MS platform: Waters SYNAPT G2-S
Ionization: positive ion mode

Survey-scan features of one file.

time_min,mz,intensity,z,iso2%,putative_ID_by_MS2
12.33,239.1498,2.9e5,-,-,
12.33,428.0348,2.3e5,1,-,
12.33,508.0006,1.1e5,-,-,
12.33,283.0180,9.3e4,-,-,
12.33,180.0765,7.6e4,-,-,C8H10N3O2+
12.33,450.0165,5.1e4,-,-,
12.33,136.0616,4.1e4,-,-,
12.33,529.9822,4.1e4,-,-,
12.33,812.4021,1.6e4,-,-,
12.33,595.1602,9.3e3,-,-,
12.33,646.1601,8.7e3,-,-,
12.39,416.2225,1.3e4,-,-,
12.39,633.2308,1.0e4,-,-,
12.48,427.0931,4.1e4,-,-,
12.48,328.0962,1.3e4,-,-,
12.54,798.1945,3.4e4,-,-,
12.54,348.0689,3.4e4,-,-,
12.54,847.8982,1.7e4,-,-,
12.54,379.1023,1.1e4,-,-,
12.54,789.3834,9.7e3,-,-,
12.54,346.0871,9.6e3,-,-,
12.54,673.0929,9.0e3,-,-,
12.54,370.0971,8.4e3,-,-,
12.62,613.1565,7.5e6,1,17,
12.62,484.1145,1.7e6,1,9,
12.62,635.1380,8.7e5,1,10,
12.62,355.0727,6.5e5,1,-,
12.62,651.1117,3.5e5,1,17,
12.62,538.1242,2.4e5,1,-,C18H28N5O10S2+
12.62,130.0498,1.7e5,-,-,
12.62,307.0821,1.6e5,2,-,
12.62,409.0826,1.3e5,-,-,
12.62,231.0428,9.4e4,-,-,
12.62,308.0880,7.5e4,-,-,
12.62,298.5689,5.9e4,-,-,
12.62,275.5662,4.5e4,-,-,
12.62,257.0762,3.1e4,-,-,
12.62,550.1244,2.6e4,-,-,
12.62,177.0325,2.3e4,-,-,
12.62,179.0481,2.0e4,-,-,
